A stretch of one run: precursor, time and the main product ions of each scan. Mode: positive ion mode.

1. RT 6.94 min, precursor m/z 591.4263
189.048; 13 | 212.107; 7 | 240.082; 8 | 243.144; 6 | 402.064; 7 | 407.193; 7 | 420.007; 7 | 451.837; 7 | 580.363; 7 | 589.424; 100

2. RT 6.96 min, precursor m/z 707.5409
323.114; 78 | 366.141; 78 | 495.227; 92 | 549.242; 77 | 559.383; 78 | 641.494; 85 | 658.505; 85 | 685.425; 80 | 688.075; 80 | 704.437; 100

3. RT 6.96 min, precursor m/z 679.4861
233.087; 17 | 259.082; 17 | 277.094; 18 | 318.164; 21 | 349.085; 18 | 481.670; 19 | 546.289; 17 | 635.393; 43 | 676.456; 23 | 677.486; 100

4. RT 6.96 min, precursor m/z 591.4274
245.150; 7 | 256.239; 7 | 275.108; 8 | 277.097; 5 | 292.905; 6 | 375.245; 6 | 543.211; 6 | 547.354; 6 | 571.151; 6 | 589.425; 100

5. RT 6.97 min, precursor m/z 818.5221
219.124; 69 | 263.151; 63 | 294.935; 64 | 380.193; 71 | 407.209; 61 | 459.868; 64 | 556.360; 63 | 679.353; 100 | 751.523; 77 | 752.513; 68

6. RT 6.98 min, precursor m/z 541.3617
148.012; 57 | 189.128; 58 | 238.126; 100 | 293.157; 62 | 370.986; 55 | 405.240; 86 | 406.244; 84 | 480.461; 60 | 481.273; 57 | 525.429; 58

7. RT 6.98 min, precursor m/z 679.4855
105.069; 14 | 126.054; 14 | 329.216; 22 | 383.152; 14 | 503.249; 13 | 547.360; 21 | 567.821; 14 | 635.410; 31 | 671.728; 13 | 677.480; 100

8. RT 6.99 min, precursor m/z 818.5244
240.921; 69 | 267.160; 69 | 374.236; 73 | 390.200; 100 | 469.336; 66 | 483.235; 75 | 694.337; 99 | 696.328; 86 | 715.434; 65 | 751.514; 81

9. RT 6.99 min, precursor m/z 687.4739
177.114; 20 | 195.058; 12 | 294.040; 11 | 573.399; 12 | 619.438; 100 | 619.511; 18 | 620.441; 66 | 621.444; 29 | 671.006; 12 | 685.403; 12

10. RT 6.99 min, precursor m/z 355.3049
101.041; 87 | 220.928; 70 | 230.952; 91 | 280.194; 52 | 288.922; 98 | 289.956; 74 | 295.931; 100 | 299.192; 69 | 301.213; 100 | 332.312; 72

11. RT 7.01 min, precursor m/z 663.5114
141.089; 56 | 217.146; 56 | 226.950; 100 | 481.347; 54 | 530.840; 56 | 589.654; 64 | 631.545; 66 | 642.496; 57 | 652.269; 60 | 661.375; 70

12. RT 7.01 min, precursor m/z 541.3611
131.082; 40 | 173.030; 44 | 239.142; 41 | 244.160; 44 | 254.049; 46 | 275.150; 45 | 359.186; 62 | 405.233; 100 | 519.007; 43 | 523.420; 50

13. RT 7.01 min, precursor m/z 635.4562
215.045; 7 | 304.125; 7 | 363.218; 7 | 378.321; 7 | 395.233; 7 | 455.925; 6 | 591.372; 14 | 592.377; 8 | 632.419; 10 | 633.449; 100

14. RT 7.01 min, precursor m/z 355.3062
166.062; 55 | 244.935; 62 | 255.265; 67 | 271.881; 55 | 275.094; 60 | 293.171; 53 | 312.140; 55 | 313.185; 73 | 326.144; 62 | 353.278; 100

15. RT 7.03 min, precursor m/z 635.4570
176.106; 7 | 233.079; 9 | 286.246; 8 | 313.287; 8 | 359.231; 7 | 454.149; 8 | 454.302; 7 | 591.383; 12 | 600.344; 7 | 633.449; 100

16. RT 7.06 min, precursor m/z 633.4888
107.086; 45 | 117.071; 33 | 218.962; 34 | 377.318; 38 | 439.892; 34 | 531.792; 39 | 564.429; 34 | 585.359; 33 | 591.378; 48 | 631.415; 100

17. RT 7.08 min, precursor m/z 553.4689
133.084; 55 | 177.109; 47 | 221.140; 22 | 271.264; 24 | 371.225; 100 | 371.280; 14 | 372.229; 14 | 422.371; 13 | 441.309; 13 | 551.257; 20

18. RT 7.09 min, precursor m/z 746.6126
127.113; 91 | 182.010; 64 | 214.910; 62 | 218.046; 69 | 226.943; 100 | 250.142; 68 | 505.903; 61 | 592.783; 61 | 654.352; 68 | 744.416; 62

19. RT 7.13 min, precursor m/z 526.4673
133.084; 21 | 177.110; 17 | 221.138; 8 | 239.151; 11 | 316.292; 6 | 327.201; 47 | 328.204; 8 | 509.406; 100 | 510.407; 53 | 511.412; 9

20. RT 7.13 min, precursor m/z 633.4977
264.111; 34 | 270.976; 28 | 289.295; 30 | 295.065; 29 | 362.930; 26 | 419.860; 27 | 431.270; 28 | 612.085; 29 | 631.407; 100 | 631.460; 31

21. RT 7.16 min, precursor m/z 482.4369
113.132; 9 | 133.084; 20 | 183.209; 12 | 267.085; 9 | 283.172; 60 | 284.175; 11 | 313.170; 10 | 465.377; 100 | 466.387; 22 | 467.383; 14

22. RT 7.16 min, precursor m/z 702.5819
126.056; 74 | 158.964; 77 | 170.019; 100 | 177.113; 89 | 184.111; 79 | 203.049; 83 | 619.924; 77 | 635.406; 77 | 685.500; 77 | 700.545; 83

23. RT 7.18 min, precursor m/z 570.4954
133.082; 21 | 163.074; 25 | 221.137; 21 | 229.086; 21 | 371.222; 50 | 384.660; 21 | 461.789; 26 | 553.424; 100 | 554.439; 31 | 567.347; 33

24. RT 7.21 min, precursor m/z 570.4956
142.934; 32 | 183.207; 31 | 265.165; 40 | 364.078; 29 | 371.227; 30 | 494.141; 30 | 553.427; 75 | 554.425; 100 | 567.308; 48 | 568.754; 31

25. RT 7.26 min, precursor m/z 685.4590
97.041; 30 | 265.167; 37 | 303.098; 30 | 331.093; 33 | 429.171; 36 | 497.306; 30 | 590.532; 31 | 619.438; 100 | 620.430; 60 | 683.412; 82

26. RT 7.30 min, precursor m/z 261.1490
121.096; 37 | 179.960; 38 | 194.953; 38 | 219.098; 35 | 220.934; 35 | 235.142; 37 | 237.796; 34 | 242.118; 33 | 258.274; 53 | 259.284; 100

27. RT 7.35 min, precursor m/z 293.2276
151.999; 45 | 158.961; 64 | 160.134; 70 | 165.086; 48 | 214.917; 50 | 252.129; 44 | 263.102; 46 | 271.172; 55 | 273.214; 100 | 278.182; 48

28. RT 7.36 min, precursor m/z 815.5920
128.948; 11 | 157.970; 11 | 164.105; 40 | 346.239; 35 | 347.245; 12 | 368.192; 14 | 374.229; 100 | 375.232; 30 | 376.244; 24 | 377.241; 12

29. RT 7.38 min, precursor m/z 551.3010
163.934; 51 | 405.323; 59 | 440.256; 50 | 449.190; 49 | 450.228; 61 | 451.252; 67 | 464.210; 50 | 494.248; 62 | 523.270; 100 | 549.335; 58

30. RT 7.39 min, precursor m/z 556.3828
177.111; 45 | 223.124; 50 | 300.108; 44 | 305.192; 47 | 369.289; 43 | 373.202; 53 | 396.212; 59 | 414.224; 63 | 419.250; 100 | 420.258; 60

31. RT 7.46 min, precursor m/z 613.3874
133.104; 65 | 145.098; 62 | 164.113; 58 | 192.106; 59 | 203.058; 59 | 303.060; 58 | 374.236; 100 | 396.211; 87 | 433.724; 62 | 478.261; 66

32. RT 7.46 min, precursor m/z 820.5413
92.060; 27 | 164.104; 100 | 187.113; 25 | 202.134; 26 | 226.946; 34 | 237.170; 31 | 347.243; 29 | 350.901; 25 | 374.234; 50 | 375.232; 42

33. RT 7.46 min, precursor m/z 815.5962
126.083; 5 | 127.120; 7 | 164.105; 41 | 165.112; 6 | 346.237; 24 | 347.231; 8 | 374.230; 100 | 375.233; 26 | 637.454; 8 | 797.557; 7

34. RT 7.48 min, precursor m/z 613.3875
164.105; 100 | 236.164; 100 | 365.157; 74 | 396.214; 73 | 431.217; 84 | 432.159; 68 | 585.322; 73 | 595.379; 68 | 611.303; 89 | 611.372; 91

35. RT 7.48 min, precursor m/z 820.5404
152.009; 42 | 164.104; 63 | 182.046; 45 | 346.230; 45 | 374.229; 100 | 375.230; 79 | 390.198; 43 | 541.897; 42 | 817.516; 51 | 818.567; 53

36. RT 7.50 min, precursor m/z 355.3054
220.939; 68 | 241.178; 78 | 248.938; 67 | 277.177; 71 | 331.293; 97 | 332.196; 70 | 333.696; 66 | 341.700; 100 | 345.335; 66 | 349.724; 66

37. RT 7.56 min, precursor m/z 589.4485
163.110; 45 | 247.162; 53 | 279.193; 97 | 333.197; 55 | 391.141; 40 | 412.746; 40 | 421.253; 48 | 490.791; 38 | 503.107; 38 | 587.466; 100

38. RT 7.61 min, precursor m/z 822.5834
313.273; 100 | 314.274; 36 | 367.170; 61 | 421.247; 95 | 421.762; 53 | 475.336; 32 | 497.307; 42 | 507.404; 70 | 508.426; 31 | 588.458; 42

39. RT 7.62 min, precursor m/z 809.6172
168.151; 100 | 191.070; 98 | 263.147; 93 | 271.120; 82 | 340.162; 79 | 414.263; 93 | 424.830; 79 | 448.104; 79 | 653.393; 88 | 707.437; 91

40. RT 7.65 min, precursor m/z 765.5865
229.146; 34 | 275.197; 43 | 283.150; 31 | 313.272; 100 | 467.369; 41 | 507.406; 36 | 587.463; 94 | 588.466; 41 | 605.481; 57 | 606.467; 38

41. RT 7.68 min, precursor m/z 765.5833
226.947; 37 | 288.922; 42 | 313.270; 100 | 507.406; 46 | 508.401; 40 | 575.621; 34 | 587.467; 80 | 588.476; 67 | 762.596; 38 | 763.435; 44

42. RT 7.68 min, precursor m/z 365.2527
144.096; 66 | 159.113; 75 | 161.037; 71 | 232.923; 75 | 238.153; 69 | 286.310; 92 | 299.295; 97 | 315.199; 100 | 333.699; 81 | 363.138; 83

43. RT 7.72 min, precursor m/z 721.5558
158.965; 49 | 232.902; 34 | 303.113; 37 | 369.275; 44 | 466.138; 37 | 493.338; 40 | 525.858; 34 | 574.300; 46 | 648.600; 36 | 719.395; 100

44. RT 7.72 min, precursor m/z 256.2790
133.086; 100 | 140.976; 39 | 154.031; 41 | 179.963; 41 | 188.914; 39 | 189.163; 58 | 212.079; 40 | 239.152; 45 | 239.253; 52 | 252.187; 49

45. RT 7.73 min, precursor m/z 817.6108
163.115; 12 | 164.105; 57 | 165.111; 15 | 188.931; 10 | 313.274; 14 | 346.234; 46 | 374.234; 100 | 375.234; 21 | 487.318; 10 | 815.514; 12

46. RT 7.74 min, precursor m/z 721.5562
173.051; 26 | 334.205; 25 | 396.211; 25 | 587.226; 28 | 656.781; 29 | 706.480; 27 | 717.564; 34 | 718.563; 27 | 719.398; 100 | 719.484; 27

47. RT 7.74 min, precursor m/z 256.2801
96.091; 69 | 109.062; 60 | 109.098; 66 | 118.155; 81 | 135.111; 79 | 144.003; 81 | 171.966; 67 | 201.182; 60 | 237.179; 83 | 251.069; 100

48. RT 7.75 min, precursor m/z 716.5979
153.074; 100 | 158.965; 66 | 226.944; 80 | 259.159; 70 | 309.245; 78 | 327.162; 67 | 418.272; 77 | 428.810; 73 | 521.126; 80 | 605.877; 81

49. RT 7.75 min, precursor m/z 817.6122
161.045; 14 | 164.105; 49 | 263.257; 12 | 346.233; 31 | 374.232; 100 | 375.232; 40 | 376.243; 17 | 453.311; 11 | 750.413; 13 | 800.563; 13

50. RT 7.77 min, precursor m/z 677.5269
223.132; 55 | 265.964; 50 | 336.914; 100 | 374.244; 55 | 404.955; 55 | 478.239; 52 | 536.463; 52 | 541.949; 52 | 673.488; 51 | 674.466; 61

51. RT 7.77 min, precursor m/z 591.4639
109.100; 9 | 252.190; 14 | 346.246; 9 | 397.353; 10 | 411.359; 100 | 412.364; 29 | 413.367; 16 | 429.364; 17 | 522.955; 9 | 589.393; 13

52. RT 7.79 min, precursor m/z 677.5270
254.175; 98 | 536.315; 86 | 541.346; 87 | 567.759; 81 | 600.412; 100 | 614.633; 81 | 635.394; 100 | 666.887; 87 | 673.457; 81 | 675.387; 98

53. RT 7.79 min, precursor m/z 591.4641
157.099; 6 | 201.162; 5 | 219.221; 5 | 221.108; 5 | 411.361; 100 | 412.363; 39 | 413.366; 10 | 429.375; 6 | 588.422; 5 | 589.404; 7

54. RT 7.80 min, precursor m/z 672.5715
48.028; 88 | 161.123; 100 | 162.046; 66 | 226.943; 76 | 332.911; 66 | 348.252; 66 | 482.391; 66 | 536.328; 70 | 610.156; 82 | 627.006; 66

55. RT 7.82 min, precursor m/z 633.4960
117.073; 41 | 226.950; 78 | 278.187; 43 | 362.924; 100 | 364.934; 42 | 390.271; 46 | 414.875; 41 | 620.287; 98 | 630.353; 58 | 631.401; 51

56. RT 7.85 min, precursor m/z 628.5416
89.064; 67 | 137.136; 72 | 158.962; 84 | 177.110; 77 | 187.078; 69 | 309.193; 71 | 313.278; 64 | 314.274; 76 | 548.855; 65 | 611.474; 100

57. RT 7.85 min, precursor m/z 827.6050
353.225; 100 | 374.876; 56 | 441.711; 51 | 497.307; 82 | 571.306; 97 | 682.396; 52 | 753.133; 52 | 823.543; 65 | 824.517; 76 | 825.529; 62

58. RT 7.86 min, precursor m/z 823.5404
239.234; 39 | 270.171; 28 | 314.281; 34 | 497.307; 100 | 498.312; 32 | 507.400; 38 | 571.305; 31 | 625.044; 31 | 758.068; 28 | 804.363; 30

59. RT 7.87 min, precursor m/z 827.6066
226.949; 34 | 353.230; 42 | 374.231; 41 | 475.331; 28 | 497.311; 100 | 498.308; 47 | 571.302; 51 | 823.505; 28 | 825.495; 38 | 825.535; 40

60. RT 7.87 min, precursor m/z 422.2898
214.071; 33 | 226.120; 31 | 231.146; 29 | 251.092; 100 | 269.106; 29 | 285.136; 31 | 294.139; 73 | 295.192; 42 | 334.135; 29 | 369.193; 62

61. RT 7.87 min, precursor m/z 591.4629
161.133; 9 | 219.012; 9 | 231.040; 10 | 259.201; 9 | 279.186; 21 | 288.923; 9 | 333.203; 15 | 411.356; 11 | 412.373; 14 | 589.423; 100

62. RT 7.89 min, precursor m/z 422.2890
223.097; 15 | 239.239; 29 | 251.095; 38 | 294.140; 38 | 313.274; 17 | 332.729; 20 | 333.175; 48 | 351.181; 22 | 369.193; 100 | 370.192; 24

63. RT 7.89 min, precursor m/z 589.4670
139.136; 88 | 153.128; 74 | 176.157; 74 | 229.060; 72 | 335.230; 74 | 362.050; 77 | 411.356; 100 | 457.881; 81 | 587.321; 81 | 587.390; 90

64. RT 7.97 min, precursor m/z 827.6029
131.070; 8 | 243.079; 8 | 275.203; 8 | 277.204; 8 | 399.291; 8 | 417.921; 8 | 469.274; 12 | 470.279; 10 | 597.316; 28 | 825.533; 100

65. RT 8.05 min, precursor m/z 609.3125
463.212; 82 | 477.222; 79 | 504.255; 67 | 521.263; 79 | 532.275; 65 | 550.252; 100 | 551.254; 77 | 559.221; 80 | 560.245; 84 | 591.253; 83

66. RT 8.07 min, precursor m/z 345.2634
170.151; 89 | 211.062; 63 | 265.247; 67 | 308.101; 70 | 318.216; 61 | 328.195; 68 | 332.166; 79 | 343.217; 100

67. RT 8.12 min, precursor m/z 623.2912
161.080; 32 | 477.246; 46 | 489.190; 38 | 491.203; 100 | 492.209; 38 | 501.219; 32 | 502.226; 32 | 536.240; 67 | 563.240; 37 | 620.435; 44

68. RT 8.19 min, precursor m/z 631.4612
158.960; 72 | 313.269; 100 | 373.190; 52 | 415.106; 41 | 420.235; 42 | 430.900; 56 | 560.873; 40 | 598.323; 54 | 628.392; 54 | 629.450; 46

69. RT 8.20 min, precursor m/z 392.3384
107.965; 72 | 121.023; 62 | 146.107; 84 | 154.958; 75 | 288.916; 70 | 339.116; 100 | 358.315; 66 | 361.664; 95 | 376.070; 77 | 389.724; 64

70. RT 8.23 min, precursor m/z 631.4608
203.052; 57 | 220.937; 36 | 226.952; 51 | 252.968; 38 | 263.123; 100 | 362.913; 53 | 424.900; 42 | 436.839; 35 | 613.399; 67 | 614.407; 40

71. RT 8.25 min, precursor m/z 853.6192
123.044; 21 | 333.172; 21 | 379.246; 21 | 392.309; 29 | 497.305; 33 | 525.365; 21 | 807.781; 22 | 851.466; 42 | 851.556; 100 | 851.596; 83

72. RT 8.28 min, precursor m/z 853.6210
226.949; 66 | 269.164; 23 | 288.925; 29 | 379.245; 38 | 421.252; 23 | 497.308; 35 | 597.324; 24 | 641.834; 24 | 851.485; 36 | 851.573; 100

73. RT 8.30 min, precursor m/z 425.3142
159.033; 46 | 159.141; 43 | 174.092; 42 | 186.072; 45 | 226.958; 38 | 288.917; 100 | 385.950; 43 | 411.362; 47 | 422.761; 39 | 423.269; 64

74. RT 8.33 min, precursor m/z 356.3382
56.017; 11 | 118.084; 100 | 168.807; 11 | 220.932; 13 | 288.922; 27 | 310.313; 18 | 311.316; 12 | 315.694; 11 | 331.304; 15 | 339.311; 11

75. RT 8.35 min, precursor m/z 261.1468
128.147; 65 | 184.030; 50 | 198.136; 58 | 201.945; 60 | 221.150; 54 | 235.903; 70 | 258.272; 58 | 259.009; 56 | 259.083; 87 | 259.280; 100

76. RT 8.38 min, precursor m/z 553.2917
115.963; 71 | 216.923; 66 | 278.217; 65 | 295.228; 65 | 352.895; 53 | 455.257; 50 | 461.192; 50 | 477.407; 68 | 513.259; 52 | 551.347; 100

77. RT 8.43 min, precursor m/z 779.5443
95.087; 21 | 170.120; 21 | 226.833; 22 | 226.953; 29 | 409.276; 21 | 447.305; 24 | 469.275; 100 | 470.277; 37 | 551.281; 40 | 777.461; 23

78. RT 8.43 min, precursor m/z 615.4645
158.965; 91 | 261.047; 76 | 289.238; 100 | 314.217; 80 | 408.756; 93 | 463.760; 87 | 494.797; 80 | 612.438; 84 | 613.336; 100 | 613.444; 87

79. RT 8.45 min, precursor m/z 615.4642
158.058; 51 | 185.136; 47 | 203.018; 49 | 241.877; 49 | 251.170; 52 | 357.156; 53 | 392.895; 52 | 584.374; 58 | 612.416; 82 | 613.429; 100

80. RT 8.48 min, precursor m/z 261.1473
102.997; 74 | 150.053; 64 | 165.137; 59 | 173.106; 63 | 176.147; 79 | 199.998; 68 | 201.040; 66 | 227.155; 67 | 258.281; 100 | 259.279; 70

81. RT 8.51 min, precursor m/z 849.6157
226.948; 100 | 333.202; 52 | 374.229; 54 | 385.990; 51 | 409.099; 73 | 428.258; 62 | 505.404; 78 | 540.398; 54 | 779.483; 73 | 818.195; 70

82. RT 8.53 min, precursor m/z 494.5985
138.056; 49 | 153.994; 48 | 226.950; 57 | 270.338; 46 | 288.921; 100 | 317.117; 54 | 374.186; 52 | 401.705; 49 | 444.229; 49 | 447.755; 46

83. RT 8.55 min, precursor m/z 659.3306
226.951; 57 | 261.922; 25 | 320.860; 25 | 329.098; 27 | 469.724; 25 | 516.801; 26 | 561.442; 28 | 656.452; 31 | 656.969; 31 | 657.451; 100

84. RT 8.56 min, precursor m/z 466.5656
187.148; 79 | 214.249; 67 | 227.175; 69 | 239.241; 92 | 270.311; 75 | 307.854; 77 | 340.008; 74 | 385.387; 77 | 463.747; 72 | 463.790; 100

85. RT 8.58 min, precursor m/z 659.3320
175.128; 18 | 226.953; 29 | 287.204; 17 | 289.181; 19 | 315.108; 17 | 543.284; 20 | 640.309; 18 | 655.369; 23 | 656.411; 28 | 657.454; 100

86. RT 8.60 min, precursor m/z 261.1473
64.915; 51 | 112.082; 55 | 163.986; 39 | 175.962; 43 | 180.947; 40 | 189.120; 38 | 223.060; 35 | 224.281; 36 | 259.113; 70 | 259.280; 100

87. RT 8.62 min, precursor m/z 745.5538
226.945; 88 | 243.940; 90 | 265.951; 92 | 285.187; 100 | 352.892; 86 | 404.923; 86 | 494.576; 88 | 592.839; 88 | 610.836; 96 | 670.388; 88

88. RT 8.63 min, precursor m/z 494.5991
139.061; 24 | 220.944; 31 | 226.949; 62 | 253.941; 27 | 288.920; 100 | 491.298; 27 | 491.379; 37 | 492.267; 48 | 492.389; 25 | 492.756; 26

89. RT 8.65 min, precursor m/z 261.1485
52.909; 23 | 137.052; 21 | 162.991; 21 | 217.137; 24 | 233.972; 26 | 243.067; 26 | 258.280; 22 | 259.031; 32 | 259.073; 24 | 259.279; 100

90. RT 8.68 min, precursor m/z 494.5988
158.962; 62 | 169.045; 55 | 174.031; 62 | 283.168; 57 | 316.114; 100 | 350.264; 57 | 397.166; 58 | 411.202; 57 | 470.185; 55 | 492.361; 57

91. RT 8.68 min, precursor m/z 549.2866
140.961; 40 | 155.131; 37 | 243.122; 38 | 374.228; 48 | 393.237; 48 | 463.228; 39 | 492.192; 47 | 520.204; 56 | 521.253; 100 | 534.221; 43

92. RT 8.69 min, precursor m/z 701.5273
220.942; 49 | 226.949; 82 | 288.929; 65 | 363.901; 53 | 373.268; 64 | 374.268; 71 | 390.864; 44 | 430.907; 100 | 563.409; 46 | 566.882; 45

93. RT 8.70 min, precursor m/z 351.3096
236.102; 14 | 273.100; 12 | 277.276; 12 | 311.229; 12 | 313.293; 20 | 333.274; 20 | 337.330; 12 | 349.183; 100 | 349.242; 12 | 349.260; 18

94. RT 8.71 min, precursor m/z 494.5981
210.106; 44 | 242.279; 54 | 279.981; 46 | 288.927; 48 | 403.262; 54 | 408.269; 45 | 427.262; 100 | 453.211; 51 | 457.758; 48 | 467.785; 49

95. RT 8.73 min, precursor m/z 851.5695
226.946; 100 | 377.196; 74 | 466.528; 49 | 497.306; 43 | 509.237; 47 | 569.008; 49 | 595.290; 65 | 718.854; 63 | 719.847; 53 | 780.481; 49

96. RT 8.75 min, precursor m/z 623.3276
226.949; 98 | 463.225; 66 | 532.238; 88 | 533.245; 87 | 550.256; 68 | 551.262; 48 | 605.271; 76 | 606.283; 53 | 621.274; 100 | 621.422; 67

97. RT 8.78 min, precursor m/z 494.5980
159.103; 64 | 220.929; 100 | 242.276; 80 | 283.258; 64 | 288.923; 76 | 361.075; 77 | 423.285; 59 | 426.802; 63 | 468.233; 57 | 481.566; 73

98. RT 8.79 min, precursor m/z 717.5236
146.009; 96 | 186.159; 83 | 226.951; 83 | 265.808; 89 | 267.144; 91 | 300.174; 100 | 350.902; 100 | 540.092; 93 | 663.659; 89 | 715.001; 93

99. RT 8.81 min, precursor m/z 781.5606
198.131; 65 | 291.191; 66 | 359.175; 63 | 400.195; 65 | 469.279; 100 | 470.291; 71 | 553.309; 67 | 603.473; 72 | 647.319; 62 | 766.532; 65

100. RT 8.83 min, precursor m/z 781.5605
187.110; 43 | 211.202; 39 | 313.274; 40 | 314.271; 36 | 469.280; 59 | 470.272; 72 | 553.288; 67 | 777.481; 100 | 778.477; 71 | 779.479; 40

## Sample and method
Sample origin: Cyanobacteria
MS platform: maXis
Preparation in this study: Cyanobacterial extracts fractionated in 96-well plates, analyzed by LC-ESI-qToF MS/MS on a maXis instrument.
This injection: method: LC-ESI-qToF MS/MS, maXis
Data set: Cyanobacteria
MassIVE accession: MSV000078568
